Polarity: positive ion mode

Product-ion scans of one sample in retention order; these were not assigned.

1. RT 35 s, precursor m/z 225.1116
#mz Relative
77.0560 95
83.0818 86
95.0505 62
110.0629 59
112.1109 62
146.0963 62
149.1275 74
153.0537 65
163.0967 127
178.0868 62
179.0366 71
187.0967 62
189.0477 83
191.1066 83
191.1431 59
196.0674 107
206.0845 68
208.0881 62
208.1240 74
209.0422 77
219.0141 77
225.1096 999

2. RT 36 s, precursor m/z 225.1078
#mz Relative
93.0477 43
97.0662 62
103.0400 54
126.0515 45
131.0914 41
154.9452 47
164.0481 37
167.0700 84
178.0851 132
179.0542 58
180.0528 74
181.0511 93
181.1476 43
188.0729 37
189.0956 51
190.0491 49
207.0923 95
208.0542 39
209.0788 68
212.0107 45
220.0619 54
225.1101 999

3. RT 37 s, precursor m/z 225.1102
#mz Relative
103.0541 39
109.0215 37
113.9730 50
117.0485 41
123.0463 50
134.1023 39
137.0865 50
138.0913 48
147.1185 41
153.0544 34
155.0307 37
167.1051 56
172.9595 67
178.0799 88
179.1047 35
182.1316 41
193.0436 60
200.9669 48
208.0984 45
209.1027 43
218.9547 43
225.1079 999

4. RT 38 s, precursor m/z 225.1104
#mz Relative
86.0605 58
112.0316 78
120.0744 83
134.0286 75
135.0424 81
139.0805 81
147.0327 96
153.0258 83
156.9775 60
157.0162 63
163.0775 65
166.0875 53
167.0695 58
178.0859 68
185.0830 70
190.9754 83
206.0908 60
207.1008 98
208.9767 65
209.1035 81
223.0934 63
225.1090 999

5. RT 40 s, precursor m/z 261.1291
#mz Relative
88.0382 95
98.0604 91
98.9841 71
127.0705 71
129.0532 71
151.0721 95
153.0544 91
165.0443 108
166.0865 88
170.0592 71
174.1156 74
179.0263 95
181.0877 71
183.0609 91
189.0633 81
190.1093 84
197.1325 105
219.0538 206
225.1198 118
227.0920 142
231.0699 74
261.1311 999

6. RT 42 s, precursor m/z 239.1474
#mz Relative
82.0322 450
89.0578 999
113.0585 500
122.0230 575
131.0481 475
133.0863 425
144.0704 775
151.0723 524
159.0830 575
161.0500 524
162.1043 524
171.0849 725
180.1054 425
187.9656 475
188.0606 625
188.9197 650
195.0290 600
196.1041 775
203.0755 575
222.0785 575
223.1460 450
239.1512 750

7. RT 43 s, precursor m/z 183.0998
#mz Relative
84.9574 61
98.0632 109
113.0592 72
113.0982 114
119.0890 74
123.0830 72
125.0853 72
137.0220 53
138.0929 58
140.9221 61
147.9265 122
148.9489 61
149.0645 48
159.9492 42
165.0467 45
167.0704 106
167.1036 120
173.0767 101
183.1003 999

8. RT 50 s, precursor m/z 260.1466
#mz Relative
97.0757 40
118.0509 33
125.0916 34
137.0547 38
143.1095 111
144.0634 44
149.1039 38
160.0744 71
162.0870 41
162.9730 52
171.0854 400
179.0818 74
180.0900 999
181.0547 41
183.0637 42
183.0843 37
188.9755 38
199.0737 68
217.0736 104
218.0815 68
240.1337 48
243.0331 56

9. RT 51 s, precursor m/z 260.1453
#mz Relative
86.0983 76
99.0489 44
105.0725 42
118.0469 95
125.0999 61
143.1096 123
144.0604 76
149.0594 44
149.0926 50
153.0607 64
167.0839 89
170.9955 47
171.0868 259
173.0825 42
180.0908 999
181.0461 47
188.0871 44
199.0586 85
217.0672 80
223.0941 58
243.0324 52
256.0565 64

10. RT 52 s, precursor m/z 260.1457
#mz Relative
111.0482 44
125.1013 31
127.0527 32
143.1085 95
144.0613 51
147.0305 32
154.0951 36
159.0344 35
162.0770 61
165.0252 31
167.0897 33
170.0783 34
171.0904 303
177.0494 30
180.0904 999
181.0482 42
181.0941 78
191.0549 61
194.0939 49
217.0737 39
223.1311 37
240.0861 33

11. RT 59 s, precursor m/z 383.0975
#mz Relative
117.0712 60
139.0450 58
176.1042 58
181.0809 281
193.1008 58
205.0704 52
207.0684 71
209.0793 129
213.1007 58
221.0748 115
223.0903 223
225.0687 63
225.1102 999
226.1139 81
227.0873 96
231.0527 63
239.0298 58
248.0570 60
305.0735 56
328.1157 69
336.1898 90
383.0972 317

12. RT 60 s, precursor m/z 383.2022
#mz Relative
141.0968 53
160.0555 49
181.0824 312
183.0974 172
185.0367 60
195.0580 56
201.0952 54
209.0790 56
211.0928 51
221.0768 68
222.0521 72
223.0925 258
225.1100 999
226.1023 65
227.1165 74
250.1101 53
263.0531 49
289.0991 54
294.8760 56
300.1218 65
310.0082 46
352.1354 67

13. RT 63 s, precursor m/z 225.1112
#mz Relative
99.0822 22
109.0448 21
115.0747 24
139.0522 22
140.0752 33
149.0594 29
151.1075 26
167.1105 29
181.0231 20
181.0885 22
182.0490 23
185.9937 20
191.1060 40
191.1469 21
204.2355 30
207.0748 30
207.1042 26
213.0431 21
216.9993 21
217.0417 23
218.0764 24
225.1101 999

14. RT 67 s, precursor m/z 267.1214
#mz Relative
125.0623 78
133.0704 74
151.0665 64
157.0599 74
157.0888 78
159.0835 74
165.0745 132
169.0496 78
177.0340 67
182.9960 57
190.8726 67
193.0241 74
200.0333 88
205.0739 159
207.1022 98
209.1112 64
221.9879 95
231.1396 64
250.1414 88
251.0917 64
259.0329 78
267.1193 999

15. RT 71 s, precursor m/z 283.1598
#mz Relative
95.0492 643
137.0557 523
139.0399 999
156.0656 738
177.0603 666
179.0319 500
183.1035 500
199.0814 666
203.0587 880
213.0335 547
223.0963 714
225.0858 643
225.1148 523
229.1262 500
236.1315 500
250.1285 619
257.0795 643
265.1523 523
265.1997 571
271.1102 690
275.0815 523
281.1406 928

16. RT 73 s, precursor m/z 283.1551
#mz Relative
98.0887 70
99.0407 73
121.0675 68
127.0400 53
144.9583 63
149.0593 49
151.0059 46
163.1572 61
165.0384 58
177.0544 61
179.0276 53
192.1198 68
199.0276 46
209.0256 49
213.0433 78
238.1494 75
239.0640 97
257.0718 61
263.1255 46
264.1292 65
281.1351 141
283.1529 999

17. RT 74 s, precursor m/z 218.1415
#mz Relative
99.0432 110
123.0798 84
125.0593 91
130.9997 81
134.9906 62
139.0764 185
141.0806 62
147.0807 97
154.9441 75
155.1044 185
156.1123 62
157.0855 84
165.0941 217
181.0997 75
183.1014 999
185.0413 84
185.1192 230
196.9912 68
199.1390 91
200.0954 71
201.1120 328
202.1010 65

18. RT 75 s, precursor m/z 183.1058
#mz Relative
93.0708 278
95.0841 64
97.0639 297
99.0439 403
101.0597 79
112.9855 51
119.0837 79
123.0435 85
123.0801 361
125.0589 529
127.0744 111
133.0299 85
137.0979 405
141.0922 58
141.9623 63
147.0773 124
155.1077 240
165.0558 122
165.0915 999
166.0921 127
168.0410 88
169.0657 54

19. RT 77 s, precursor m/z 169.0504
#mz Relative
93.0710 110
95.0466 83
97.0077 83
109.0251 220
109.0658 369
123.0774 68
124.9543 62
126.0288 309
128.9889 68
141.0535 170
142.0617 74
145.0385 98
146.0417 110
151.0226 71
151.0724 140
151.1038 181
154.0418 65
155.0460 86
155.0630 92
155.0932 77
165.9966 71
169.0479 999

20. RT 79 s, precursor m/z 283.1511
#mz Relative
99.0356 68
124.9903 87
129.0689 65
149.0751 65
153.0238 76
157.0862 55
163.0283 74
179.1023 71
184.1147 79
193.1880 63
200.0645 49
218.0359 52
223.0549 55
225.0997 60
239.0196 126
241.1053 109
242.0422 52
261.0222 85
265.1706 85
270.0931 60
277.0727 68
283.1522 999

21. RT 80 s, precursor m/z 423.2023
#mz Relative
223.0936 999
224.0963 88
225.1103 572
226.1166 65
291.0854 103

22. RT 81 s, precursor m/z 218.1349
#mz Relative
84.9582 58
97.0626 39
99.0399 39
123.0840 73
127.0714 45
127.0865 47
139.0772 33
141.0895 38
144.0848 50
147.0819 48
150.0673 44
155.1083 38
165.1049 36
166.0929 33
167.1113 47
169.0581 47
173.0720 36
183.0671 34
183.1009 999
186.0783 36
199.1380 38
201.1106 107

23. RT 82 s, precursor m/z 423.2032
#mz Relative
139.0355 62
223.0947 999
224.0983 132
225.0711 57
225.1087 469
226.1162 44
227.0926 67
291.0861 89

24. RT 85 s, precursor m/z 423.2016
#mz Relative
139.0399 57
207.0670 30
223.0954 999
224.0987 112
225.1090 337
226.1185 61
237.9513 36
265.0637 33
291.0863 197

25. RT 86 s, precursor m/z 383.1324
#mz Relative
85.0625 81
111.0454 87
165.0879 94
181.0827 87
182.0957 114
183.1031 572
183.1865 81
185.0785 104
199.0770 84
223.0948 999
225.1042 74
227.1013 104
230.9837 81
243.0694 111
249.1124 94
254.9115 74
267.1198 131
270.9839 74
303.1395 128
327.1263 135
367.1237 91
383.1282 552

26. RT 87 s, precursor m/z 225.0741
#mz Relative
95.0486 200
97.0619 276
99.0073 361
99.0398 304
103.0211 209
109.0711 266
126.9632 247
134.0794 209
139.0721 371
150.0966 181
151.0466 304
167.0720 219
173.0021 247
186.9559 162
206.0795 181
207.1727 266
208.0898 228
209.0461 152
223.0914 504
225.0750 999

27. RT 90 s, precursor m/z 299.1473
#mz Relative
88.1132 74
133.0785 71
154.9419 102
155.1068 80
168.0521 83
177.1133 126
185.0807 83
197.0991 126
222.1429 71
223.0954 71
233.0851 92
235.1138 71
239.0561 117
240.1331 74
243.0264 99
280.1319 96
281.0976 77
281.1286 74
283.1432 83
283.1737 182
297.1310 188
299.1468 999

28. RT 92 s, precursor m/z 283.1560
#mz Relative
89.0610 591
91.0742 338
109.0269 281
109.0646 563
117.0941 281
135.0793 267
137.0173 309
177.1129 338
196.1188 366
197.0404 380
222.0792 295
223.0853 605
224.0917 619
225.9383 295
227.0738 408
233.0768 394
261.0296 394
265.1430 999
265.1725 436
267.0862 295
267.1599 436
281.1346 394

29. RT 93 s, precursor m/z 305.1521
#mz Relative
116.0739 59
122.0352 53
134.0957 59
137.0602 999
138.0664 135
145.0440 73
149.0598 110
165.0548 73
165.0897 65
173.0159 98
181.0705 56
182.0620 104
195.0407 121
206.0505 82
234.0758 65
241.0986 84
250.9874 87
253.0846 62
268.9735 62
288.1549 59
289.0972 65
303.1560 56

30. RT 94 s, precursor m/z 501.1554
#mz Relative
120.0792 388
139.0394 569
164.0443 416
165.0511 347
187.0600 347
202.0574 388
233.0750 333
241.1044 472
254.9857 402
256.2617 402
263.0902 333
264.9193 416
285.1443 388
291.0895 902
297.1284 610
298.1253 444
299.1090 555
299.1486 999
319.1499 513
325.1059 333
355.1652 680
383.0368 416

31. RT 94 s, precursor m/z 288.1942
#mz Relative
97.0597 61
115.0726 57
119.0524 50
123.0106 66
123.0433 269
139.0397 999
141.0947 50
147.0436 142
165.0556 111
181.0564 74
183.1005 57
197.0896 52
203.0841 48
207.0647 122
208.0904 48
236.0584 66
246.1974 50
257.0980 63
258.0471 57
267.0540 54
271.1624 111
272.1644 77

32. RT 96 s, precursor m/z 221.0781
#mz Relative
86.0701 122
98.9741 83
99.0776 71
107.0868 91
131.0825 91
132.0998 126
139.0768 87
142.0988 99
151.0798 91
159.0451 115
163.1141 75
177.0089 103
185.0834 111
189.0384 99
192.1171 122
193.0669 130
196.9978 79
203.0844 107
205.0906 103
209.0597 170
210.0667 83
221.0802 999

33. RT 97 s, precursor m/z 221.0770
#mz Relative
131.0774 110
133.0653 65
148.0746 96
149.0542 72
157.0326 114
161.0344 83
185.0827 100
193.0855 55
195.1068 65
215.0706 76
221.0780 999

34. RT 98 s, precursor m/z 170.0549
#mz Relative
81.0330 70
93.0330 106
105.0649 48
109.0295 187
109.0681 93
110.0683 37
111.0061 142
113.0603 40
123.0778 72
126.0321 157
126.0630 37
141.0149 37
141.0549 999
141.0967 85
142.0550 190
146.0358 40
151.0341 42
153.0967 145
155.0414 42
160.0721 49
161.0198 40
170.0531 374

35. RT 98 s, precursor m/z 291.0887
#mz Relative
123.0437 460
124.0492 35
139.0389 999
140.0419 115
147.0427 115
161.0593 43
165.0558 261
169.0534 36
207.0648 147
249.0747 34
273.0714 79
291.0867 386

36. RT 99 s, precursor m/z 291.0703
#mz Relative
95.0478 31
119.0500 40
123.0442 462
124.0490 44
139.0387 999
140.0439 80
147.0433 210
151.0370 45
153.0550 41
161.0589 83
163.0403 74
165.0556 173
169.0531 31
189.0561 67
207.0667 155

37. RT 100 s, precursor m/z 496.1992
#mz Relative
170.0676 106
185.0808 999
186.0837 83
199.0620 131
210.0257 78
216.1027 83
229.0707 81
235.0925 81
281.1118 139
283.1462 186
291.0887 217
295.1021 97
296.1219 136
297.1285 189
299.1393 175
303.1168 220
311.1477 83
339.0627 83
353.1094 78
374.1222 89
432.1329 109
493.1289 92

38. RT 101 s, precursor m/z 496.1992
#mz Relative
137.0618 144
139.0365 95
153.0539 208
170.0399 101
185.0807 999
186.0842 144
187.0835 132
222.1250 92
233.1082 86
235.0946 89
251.1263 101
263.0929 104
281.1355 129
283.1530 98
285.1693 113
295.1155 135
297.1326 233
297.1624 135
308.0935 104
339.1158 113
348.1365 92
389.1269 104

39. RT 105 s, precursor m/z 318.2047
#mz Relative
123.1189 550
164.0625 463
167.0309 507
170.0644 420
171.0535 405
181.0799 449
185.0825 434
194.0577 449
209.0789 478
227.0985 405
251.0904 579
252.0685 637
252.7358 434
259.0666 478
263.0883 869
264.0995 622
276.0941 449
281.1017 463
282.1795 463
293.1263 463
316.2099 492
318.2030 999

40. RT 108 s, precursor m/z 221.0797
#mz Relative
102.0894 75
108.0815 42
137.0547 47
141.0883 51
149.1087 56
150.0237 51
171.0505 75
171.1318 47
197.0099 63
203.1264 100
209.2689 89
211.0191 51
213.0750 54
217.0413 54
221.0777 999

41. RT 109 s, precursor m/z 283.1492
#mz Relative
90.9511 56
109.1051 76
110.9768 76
121.1073 86
133.0627 60
137.0614 123
151.1240 86
175.0365 60
178.9785 70
193.0450 53
193.0643 58
205.0827 58
219.0633 56
221.0565 60
221.0790 60
222.0713 65
233.0872 72
241.0718 74
265.1357 123
267.1482 153
274.0618 63
283.1518 999

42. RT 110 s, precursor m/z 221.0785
#mz Relative
99.0445 43
111.0822 47
147.0747 80
149.1162 43
159.1234 37
165.0386 30
175.0668 47
184.1126 57
185.0458 43
195.0243 48
205.0749 32
205.1248 38
208.0842 42
211.0532 87
212.0687 45
221.0766 999

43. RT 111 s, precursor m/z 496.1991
#mz Relative
133.0495 61
153.0548 178
154.0610 63
155.0338 52
170.0614 111
182.0629 52
185.0806 999
186.0823 57
194.0592 52
209.0795 85
242.1311 46
251.0936 63
251.1289 182
279.1213 60
281.1015 79
281.1402 73
283.1450 72
307.1183 51
309.1241 54
309.1478 48
311.1466 64
347.1295 77

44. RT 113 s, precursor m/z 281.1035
#mz Relative
85.0297 77
98.9752 90
143.0034 64
177.0080 66
185.0828 203
211.0543 122
223.0579 73
223.0906 82
225.1116 70
235.0782 72
243.9895 63
244.0620 83
253.0254 62
259.0662 310
263.0945 150
265.1433 89
268.0718 999
269.0699 213
277.0773 122
278.0950 60
279.1144 120
281.1013 82

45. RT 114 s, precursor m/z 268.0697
#mz Relative
109.0995 568
123.0893 588
141.0508 509
147.0815 568
155.0343 548
158.9975 411
166.0684 451
167.0708 999
179.0652 411
205.0639 607
207.0678 529
209.1050 999
215.1079 607
231.0380 529
236.0576 705
237.0243 548
239.1469 470
241.0462 588
249.1499 451
251.1329 823
251.1690 607
259.0663 529

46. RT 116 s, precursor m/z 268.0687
#mz Relative
99.0423 526
140.0817 302
145.1028 394
159.1212 289
161.0897 289
167.1108 342
169.0737 289
171.0556 289
198.0817 473
201.0685 407
202.0535 342
208.1057 329
209.1222 407
223.0982 355
233.1199 460
234.9914 526
249.1178 368
251.1232 447
252.1132 315
253.1067 315
259.0690 999
260.0634 329

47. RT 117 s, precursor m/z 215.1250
#mz Relative
127.1126 76
151.0484 30
151.1042 68
155.1056 30
161.1012 31
164.0405 33
164.0791 48
167.0671 45
168.0761 52
179.1018 34
181.1203 38
193.0445 35
193.0881 35
194.0655 35
196.1041 47
197.0882 31
197.1237 33
198.1266 48
199.0970 56
201.0453 34
205.0991 33
215.1263 999

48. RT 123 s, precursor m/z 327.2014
#mz Relative
89.0609 664
107.0500 95
108.0525 118
133.0839 828
134.0924 92
145.1004 105
155.0759 187
159.0772 171
177.1095 421
187.0760 99
195.1214 131
221.1401 125
231.0916 95
239.1478 105
240.1556 95
265.1145 102
283.1687 125
307.1256 115
311.1402 145
325.1259 263
325.1583 529
327.1985 999

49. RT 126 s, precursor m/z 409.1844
#mz Relative
85.0279 24
116.0287 24
190.1121 34
207.1060 26
209.0727 29
218.0849 25
223.0944 27
225.1099 79
237.1113 31
239.1353 30
241.1382 89
245.0767 28
249.1082 24
261.0575 27
263.1215 29
278.1592 65
294.1177 27
308.1392 28
391.1933 134
407.1553 32
407.1854 35
409.1869 999

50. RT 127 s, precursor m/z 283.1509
#mz Relative
99.0437 50
110.0658 55
111.0784 44
123.0750 48
123.0957 46
147.0763 44
149.0984 50
165.0963 44
191.1027 42
205.1289 50
209.1257 45
222.0729 50
223.1065 44
225.1077 53
229.1231 50
239.1586 43
259.0304 62
265.0994 50
265.1426 167
267.1545 45
281.1354 331
283.1498 999

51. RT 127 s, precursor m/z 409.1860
#mz Relative
146.0062 34
179.0688 36
199.0583 26
203.0807 43
208.1025 30
209.0837 109
217.0858 30
218.1402 36
223.0944 81
225.1119 49
245.0830 26
249.0583 26
261.0250 26
261.0674 50
278.1607 49
324.1479 27
333.1288 36
391.1927 193
401.2089 32
402.0984 28
407.1768 82
409.1878 999

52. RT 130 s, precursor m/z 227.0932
#mz Relative
98.1049 44
111.0787 53
121.0630 111
123.0465 110
130.0447 41
135.1158 45
140.0472 113
141.0959 46
151.1130 67
155.0700 533
156.0464 44
173.0637 41
173.0863 48
179.1062 50
180.1411 50
181.0105 45
181.0499 813
182.0534 75
190.1310 41
209.0834 60
209.1124 128
227.0915 999

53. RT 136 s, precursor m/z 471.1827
#mz Relative
181.0497 107
201.0401 46
209.0850 34
210.0936 50
215.1231 32
217.0903 38
219.0652 43
229.0835 36
232.0597 34
234.0854 174
243.0848 40
259.0787 67
262.1025 35
265.1397 46
280.1602 34
281.1347 58
283.1520 92
295.1239 46
352.1052 33
469.1720 106
469.2423 75
471.1883 999

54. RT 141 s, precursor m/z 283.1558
#mz Relative
91.0548 270
95.0500 206
99.0476 257
107.0876 170
109.0640 174
135.0761 174
139.0769 275
151.0751 160
165.0867 156
177.0086 165
187.0523 193
193.1057 170
207.1073 298
225.1112 275
227.1247 165
237.1124 225
247.1272 500
251.0897 252
265.1413 976
266.1428 266
268.0718 215
281.1360 999

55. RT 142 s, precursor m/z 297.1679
#mz Relative
99.0374 53
125.0617 54
126.0561 51
127.1052 59
145.0512 83
149.0611 130
155.1046 61
157.0583 92
158.1073 70
165.0535 54
181.0583 85
181.0862 79
185.0822 76
186.1457 50
203.0681 129
225.0942 48
241.0367 51
263.1311 59
267.1467 58
278.1796 68
295.1274 145
297.1679 999

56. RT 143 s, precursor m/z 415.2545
#mz Relative
87.0426 72
89.0593 635
115.0424 63
123.1155 111
131.0718 59
133.0858 884
159.0615 72
167.0689 63
177.1107 457
178.1221 61
187.0800 57
202.1078 133
216.1271 335
221.1393 109
225.0726 91
245.1400 91
327.2109 144
371.2253 98
395.1967 68
399.1010 70
413.1867 113
415.2583 999

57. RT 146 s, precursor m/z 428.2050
#mz Relative
103.0391 25
104.1059 119
105.1094 39
124.9959 84
125.0642 23
131.0712 23
133.0873 34
163.0768 33
184.0728 634
185.0808 24
195.1004 25
230.1153 22
232.0931 23
240.0924 24
245.1378 91
251.0717 23
253.1334 24
267.1577 30
313.1348 45
410.1969 65
411.2255 23
428.2021 999

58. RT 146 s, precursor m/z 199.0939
#mz Relative
85.0632 79
91.0537 79
93.0691 96
109.0999 86
121.1020 65
130.0485 82
132.0426 76
134.1057 65
135.0773 106
137.0983 76
152.0975 113
153.0922 69
154.0386 55
157.0497 82
157.1188 76
166.0603 89
181.0840 168
181.1218 151
182.0867 96
188.0710 58
191.0667 82
199.0943 999

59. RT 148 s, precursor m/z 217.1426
#mz Relative
83.0560 77
101.0590 96
107.0870 186
109.1026 84
129.0556 77
129.0668 87
131.0865 121
137.0959 145
154.9960 74
155.0687 105
156.0759 77
157.0851 99
169.0672 152
173.0745 102
174.9837 93
181.0870 111
187.0262 90
187.0716 87
196.0801 80
200.0873 74
202.0536 114
217.1421 999

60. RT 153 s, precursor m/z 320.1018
#mz Relative
84.9599 389
99.0496 358
109.0609 442
135.0919 421
141.0808 315
167.0688 589
176.9849 347
208.1301 662
216.1765 358
219.1115 494
228.1778 399
234.0848 347
246.0415 347
249.1093 589
265.1488 767
269.0816 399
283.1510 999
284.1649 421
303.1302 820
311.1303 358
318.1884 452
320.1033 536

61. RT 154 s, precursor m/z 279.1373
#mz Relative
99.0437 54
129.0671 66
131.0481 50
133.0683 78
135.0830 54
143.0033 53
183.0597 61
197.0569 61
199.0751 66
211.0732 421
212.0745 69
213.0910 51
223.0927 82
225.0890 386
226.0915 72
232.0865 50
237.0890 288
243.1535 112
258.0793 97
267.0896 215
276.0936 128
279.1363 999

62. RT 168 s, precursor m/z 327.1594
#mz Relative
122.0375 59
123.0800 57
125.0966 87
133.0653 291
137.0590 999
138.0625 129
145.0651 75
151.0719 58
163.0759 557
175.0752 65
189.0856 60
195.1074 52
220.0900 51
229.0842 64
263.1135 64
295.1300 311
296.1355 119
301.1385 101
307.1518 54
325.1658 99
325.1988 473
327.1618 549

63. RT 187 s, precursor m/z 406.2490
#mz Relative
80.0550 162
89.0609 714
102.0719 96
110.0696 81
121.0667 92
124.0796 115
133.0849 999
134.1004 83
141.0908 136
146.0940 219
155.0995 543
164.0341 83
164.1018 94
177.1123 422
183.1017 104
197.0448 194
199.1204 170
221.1393 190
251.1209 92
380.1911 115
389.1851 83
390.1960 115
